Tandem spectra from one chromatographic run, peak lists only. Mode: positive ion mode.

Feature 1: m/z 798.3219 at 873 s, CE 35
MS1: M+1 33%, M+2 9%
- Large [> 50 %]: 324.965	486.960
- Medium [10–50 %]: 342.950	504.801	636.025	701.550
- Small [≤ 10 %]: 235.170	289.104	324.348	678.547

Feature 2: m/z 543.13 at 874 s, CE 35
- Large [> 50 %]: 381.161
- Medium [10–50 %]: 397.210	525.160
- Small [≤ 10 %]: 246.855	277.145	306.992	336.998	353.262	371.161	378.994	409.303	439.141	475.570

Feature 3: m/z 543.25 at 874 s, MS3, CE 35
- Large [> 50 %]: 343.071

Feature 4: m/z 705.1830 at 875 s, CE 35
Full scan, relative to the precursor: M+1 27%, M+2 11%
- Large [> 50 %]: 543.175
- Small [≤ 10 %]: 525.191

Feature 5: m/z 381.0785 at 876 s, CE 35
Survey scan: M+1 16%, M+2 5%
- Large [> 50 %]: 218.881	249.114	363.041
- Medium [10–50 %]: 200.999	274.974	291.004	319.080	336.053	336.978	344.855
- Small [≤ 10 %]: 150.085	173.069	199.124	210.094	216.137	241.261	250.235	300.062	322.019	340.075	362.241

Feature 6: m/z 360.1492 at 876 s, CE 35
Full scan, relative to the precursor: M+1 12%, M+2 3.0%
- Large [> 50 %]: 324.838	343.001
- Medium [10–50 %]: 289.055	342.317
- Small [≤ 10 %]: 162.818	179.892	198.023	258.806	306.797

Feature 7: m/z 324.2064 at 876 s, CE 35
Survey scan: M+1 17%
- Large [> 50 %]: 268.181
- Small [≤ 10 %]: 212.192

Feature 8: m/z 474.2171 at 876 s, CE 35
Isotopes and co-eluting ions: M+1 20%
- Large [> 50 %]: 294.914	312.687
- Medium [10–50 %]: 286.091	293.717	306.746	324.987	325.937	332.962	337.020	359.743	411.203	415.434	429.178	430.921	433.850	439.285	456.869	457.557	458.465
- Small [≤ 10 %]: 290.041	319.396	428.090

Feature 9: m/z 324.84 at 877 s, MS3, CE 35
- Large [> 50 %]: 144.922	162.816	289.142
- Medium [10–50 %]: 307.150

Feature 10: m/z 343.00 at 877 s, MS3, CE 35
- Large [> 50 %]: 238.792	263.930

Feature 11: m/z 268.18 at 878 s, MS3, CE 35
- Large [> 50 %]: 212.051
- Small [≤ 10 %]: 252.200

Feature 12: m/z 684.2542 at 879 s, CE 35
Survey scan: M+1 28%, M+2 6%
- Large [> 50 %]: 486.988	504.794
- Medium [10–50 %]: 277.999	324.791	342.707	639.732
- Small [≤ 10 %]: 481.442	493.466	505.433	533.993

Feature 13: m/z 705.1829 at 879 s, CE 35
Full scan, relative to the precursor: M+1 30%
- Large [> 50 %]: 543.190

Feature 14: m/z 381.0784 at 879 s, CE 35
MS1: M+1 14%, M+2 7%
- Large [> 50 %]: 200.884	218.939	248.962
- Medium [10–50 %]: 345.074	362.156	363.034
- Small [≤ 10 %]: 249.988	261.019	275.246	318.772	320.944	334.790	336.998	339.809	364.081

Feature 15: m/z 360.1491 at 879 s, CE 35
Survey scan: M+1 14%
- Large [> 50 %]: 325.022	342.802
- Medium [10–50 %]: 288.952	306.863	324.392
- Small [≤ 10 %]: 144.841	162.868	179.997	198.059	258.723	276.854	279.099	288.273	316.237	341.401

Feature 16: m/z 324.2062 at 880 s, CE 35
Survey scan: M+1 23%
- Large [> 50 %]: 268.133
- Small [≤ 10 %]: 212.063

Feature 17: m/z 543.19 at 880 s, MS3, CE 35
- Large [> 50 %]: 525.241
- Medium [10–50 %]: 483.187

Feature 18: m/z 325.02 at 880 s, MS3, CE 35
- Large [> 50 %]: 162.890
- Medium [10–50 %]: 289.064

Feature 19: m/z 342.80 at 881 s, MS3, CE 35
- Large [> 50 %]: 268.731

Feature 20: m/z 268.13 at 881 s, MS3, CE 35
- Large [> 50 %]: 212.109
- Small [≤ 10 %]: 184.139	252.219

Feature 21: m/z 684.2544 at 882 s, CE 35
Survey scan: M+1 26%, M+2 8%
- Large [> 50 %]: 486.811	504.934
- Medium [10–50 %]: 324.818	648.000
- Small [≤ 10 %]: 339.820	343.040	429.048	489.006	503.092	503.718	580.194	581.785	586.189	640.092	648.810	666.508

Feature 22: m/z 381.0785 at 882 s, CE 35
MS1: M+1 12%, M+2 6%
- Large [> 50 %]: 219.056	249.019	362.978
- Medium [10–50 %]: 200.923	274.918	291.031	300.671	336.970	339.899
- Small [≤ 10 %]: 266.175	272.703	275.854	277.091	286.259	303.359	306.792	318.915	345.200	371.305

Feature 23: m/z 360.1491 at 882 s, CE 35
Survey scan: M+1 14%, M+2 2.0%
- Large [> 50 %]: 325.038	342.761
- Medium [10–50 %]: 288.866	306.848	324.325
- Small [≤ 10 %]: 144.855	162.902	179.969	198.074	276.725	306.153

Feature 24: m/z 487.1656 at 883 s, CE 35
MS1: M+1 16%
- Large [> 50 %]: 325.065
- Medium [10–50 %]: 162.833	288.953	306.838	324.395
- Small [≤ 10 %]: 144.885	241.198	270.884	294.830	316.924	383.072	389.063	397.074	428.851	432.784	441.435	468.782	470.149	477.989

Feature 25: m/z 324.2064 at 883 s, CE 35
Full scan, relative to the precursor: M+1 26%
- Large [> 50 %]: 268.188
- Small [≤ 10 %]: 212.126

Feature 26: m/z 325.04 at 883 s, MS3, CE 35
- Large [> 50 %]: 144.974	258.794
- Medium [10–50 %]: 162.893	270.880	271.496	289.281

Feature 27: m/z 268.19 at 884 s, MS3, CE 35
- Large [> 50 %]: 212.076
- Small [≤ 10 %]: 252.097

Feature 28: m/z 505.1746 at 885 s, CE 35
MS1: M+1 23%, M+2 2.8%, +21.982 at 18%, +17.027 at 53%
- Large [> 50 %]: 324.962	486.863
- Medium [10–50 %]: 271.067	343.071	406.977	460.917	468.829
- Small [≤ 10 %]: 163.087	306.205	341.009	342.353	353.287	401.223	428.171	450.840	451.550	463.183	467.151	486.154	487.572	488.670	489.955

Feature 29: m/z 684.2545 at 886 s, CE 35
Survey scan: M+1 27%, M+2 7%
- Large [> 50 %]: 488.068	505.881
- Medium [10–50 %]: 325.979	342.819	355.396	426.806	455.242	475.078	493.151	504.768	506.958	555.999	594.769	639.004	640.257	664.550	667.777
- Small [≤ 10 %]: 344.290

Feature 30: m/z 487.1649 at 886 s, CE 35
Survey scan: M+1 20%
- Large [> 50 %]: 162.903	325.154	397.106
- Medium [10–50 %]: 170.906	307.034	312.872	367.047	399.147	419.035	428.370	462.984

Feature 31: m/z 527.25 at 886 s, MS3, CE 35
- Large [> 50 %]: 365.196	467.303
- Medium [10–50 %]: 437.269	509.199
- Small [≤ 10 %]: 305.164	347.129	407.222

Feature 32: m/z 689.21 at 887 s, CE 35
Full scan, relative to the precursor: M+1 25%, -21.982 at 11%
- Large [> 50 %]: 527.247

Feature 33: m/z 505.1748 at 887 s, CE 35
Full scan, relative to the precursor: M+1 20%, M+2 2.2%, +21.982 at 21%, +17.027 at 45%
- Large [> 50 %]: 324.879	487.116
- Medium [10–50 %]: 343.202	407.173	467.116	486.490
- Small [≤ 10 %]: 145.166	162.806	288.946	315.161	376.037	402.349	444.470	456.399	469.290

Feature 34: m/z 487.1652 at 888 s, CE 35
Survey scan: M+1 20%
- Large [> 50 %]: 324.920
- Medium [10–50 %]: 162.797
- Small [≤ 10 %]: 305.886	306.975	313.247	323.147	396.886	433.246	444.887	448.781	469.119	470.376

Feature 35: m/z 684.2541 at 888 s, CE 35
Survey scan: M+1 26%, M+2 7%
- Large [> 50 %]: 505.865
- Medium [10–50 %]: 326.062	361.364	430.899	487.161	488.149	571.154	649.816	667.201
- Small [≤ 10 %]: 504.464

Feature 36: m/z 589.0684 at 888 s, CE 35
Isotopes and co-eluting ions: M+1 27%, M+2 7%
- Large [> 50 %]: 409.149	427.082
- Medium [10–50 %]: 277.058	306.962	366.918	391.022	396.943
- Small [≤ 10 %]: 226.948	265.126	319.151	361.051	408.101	529.023	543.268	545.044	552.779	570.486	571.442

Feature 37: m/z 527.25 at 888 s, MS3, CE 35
- Large [> 50 %]: 365.093	467.226
- Medium [10–50 %]: 407.258	437.266
- Small [≤ 10 %]: 305.413	347.252	509.381

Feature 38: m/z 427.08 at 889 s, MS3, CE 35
- Large [> 50 %]: 366.976
- Medium [10–50 %]: 306.971	336.963	409.091
- Small [≤ 10 %]: 213.838	319.060	349.036	364.964	378.915	391.050

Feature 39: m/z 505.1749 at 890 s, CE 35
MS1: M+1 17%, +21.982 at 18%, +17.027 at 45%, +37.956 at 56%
- Large [> 50 %]: 469.270	486.692
- Medium [10–50 %]: 145.980	162.928	257.325	324.653	343.071	371.306	409.136	452.922
- Small [≤ 10 %]: 384.989	407.159	443.173	460.254	467.194	487.524

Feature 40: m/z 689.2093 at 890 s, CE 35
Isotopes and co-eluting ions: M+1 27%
- Large [> 50 %]: 527.273

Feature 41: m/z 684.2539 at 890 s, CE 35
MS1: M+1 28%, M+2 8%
- Large [> 50 %]: 487.816	498.387
- Medium [10–50 %]: 296.095	435.126

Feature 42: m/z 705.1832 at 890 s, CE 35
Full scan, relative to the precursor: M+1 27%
- Large [> 50 %]: 543.203
- Medium [10–50 %]: 544.250

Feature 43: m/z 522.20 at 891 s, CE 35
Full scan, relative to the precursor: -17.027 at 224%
- Large [> 50 %]: 324.876	342.789	504.555
- Medium [10–50 %]: 288.805
- Small [≤ 10 %]: 162.913	191.090	361.268	368.194	399.449	402.292	421.319	424.150	432.481	438.215	439.076	442.035	473.486	486.159	486.784	502.912	505.280

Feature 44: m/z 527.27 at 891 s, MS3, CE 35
- Large [> 50 %]: 365.203	467.245
- Medium [10–50 %]: 407.156	437.203	509.321
- Small [≤ 10 %]: 275.179	305.288	347.137	468.140

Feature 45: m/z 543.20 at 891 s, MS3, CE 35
- Large [> 50 %]: 239.706

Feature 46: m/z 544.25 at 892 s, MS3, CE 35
- Large [> 50 %]: 403.353

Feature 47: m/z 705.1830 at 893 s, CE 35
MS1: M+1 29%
- Large [> 50 %]: 543.148
- Medium [10–50 %]: 544.364

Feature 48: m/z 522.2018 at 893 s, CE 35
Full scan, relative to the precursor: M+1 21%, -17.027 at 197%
- Large [> 50 %]: 342.789
- Medium [10–50 %]: 324.913	486.488	487.096	504.411
- Small [≤ 10 %]: 288.997	359.142	360.140	388.228	433.325	450.929	502.304	505.029

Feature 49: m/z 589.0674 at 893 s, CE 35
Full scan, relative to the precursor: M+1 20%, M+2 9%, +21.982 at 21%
- Large [> 50 %]: 427.129
- Medium [10–50 %]: 306.994	367.020	391.000	396.971	409.077	545.060	571.286
- Small [≤ 10 %]: 277.111	288.975	305.932	319.124	336.858	357.947	379.102	426.489	469.068	498.936	528.997	539.021	570.546

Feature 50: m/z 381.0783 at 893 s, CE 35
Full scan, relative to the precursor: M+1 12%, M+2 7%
- Large [> 50 %]: 219.004	284.902	338.048	364.125	376.743
- Medium [10–50 %]: 163.123	188.011	201.000	201.929	204.114	220.109	233.968	244.826	308.891	320.033	321.371	336.033	337.141	341.315	363.299	365.315	372.914

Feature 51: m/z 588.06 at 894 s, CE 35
- Large [> 50 %]: 425.206	544.114
- Medium [10–50 %]: 364.768	366.010	382.225	383.989	425.992	495.111	526.829
- Small [≤ 10 %]: 407.940	510.806	525.580

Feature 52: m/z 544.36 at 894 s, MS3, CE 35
- Large [> 50 %]: 371.273	382.398

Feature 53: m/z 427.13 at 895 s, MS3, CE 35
- Large [> 50 %]: 307.076	367.073
- Medium [10–50 %]: 318.971	336.517	337.143	409.133
- Small [≤ 10 %]: 235.025	300.745	321.144	365.063	391.100

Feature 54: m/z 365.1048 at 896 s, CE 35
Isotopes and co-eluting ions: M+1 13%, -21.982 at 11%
- Large [> 50 %]: 185.044	202.971
- Small [≤ 10 %]: 347.074

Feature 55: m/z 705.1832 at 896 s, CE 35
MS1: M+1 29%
- Large [> 50 %]: 543.197
- Medium [10–50 %]: 544.209

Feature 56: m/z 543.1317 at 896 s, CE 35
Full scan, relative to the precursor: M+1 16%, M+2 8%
- Large [> 50 %]: 381.207
- Small [≤ 10 %]: 301.978	363.108	396.999	446.990	499.134	524.745

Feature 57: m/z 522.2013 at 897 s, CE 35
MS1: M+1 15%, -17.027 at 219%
- Large [> 50 %]: 324.936	343.039	504.199
- Medium [10–50 %]: 342.309	486.668	503.331	504.997
- Small [≤ 10 %]: 246.049	293.064	307.056	330.335	339.900	361.221	388.739	393.978	424.339	426.771	455.141	461.969	468.483	478.229	501.893

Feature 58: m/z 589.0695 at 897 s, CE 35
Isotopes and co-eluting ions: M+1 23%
- Large [> 50 %]: 427.042
- Medium [10–50 %]: 276.978	306.954	337.003	366.992	390.956	409.133
- Small [≤ 10 %]: 303.105	317.931	319.050	331.067	355.051	396.939	459.049	499.193	508.193	545.177	570.471	571.084	574.214

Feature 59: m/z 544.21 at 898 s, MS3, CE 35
- Large [> 50 %]: 515.435

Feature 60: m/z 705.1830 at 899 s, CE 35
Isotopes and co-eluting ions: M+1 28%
- Large [> 50 %]: 543.187

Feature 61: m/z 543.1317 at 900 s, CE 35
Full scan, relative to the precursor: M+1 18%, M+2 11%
- Large [> 50 %]: 381.137
- Small [≤ 10 %]: 380.171	396.947	499.263

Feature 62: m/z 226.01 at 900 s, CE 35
- Large [> 50 %]: 182.031	184.988	195.099	209.155
- Medium [10–50 %]: 120.083	121.951	163.802	180.943	188.101	204.805	217.082

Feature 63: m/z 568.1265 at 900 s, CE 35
- Large [> 50 %]: 219.815
- Medium [10–50 %]: 381.324	388.432	406.056	497.466	513.447	522.063	524.142
- Small [≤ 10 %]: 336.678	378.974

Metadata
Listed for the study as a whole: food metagenome, blank sample
Acquired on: LTQ-FT (Thermo Fisher Scientific)
Run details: food: Tofu; organism: food metagenome
Project: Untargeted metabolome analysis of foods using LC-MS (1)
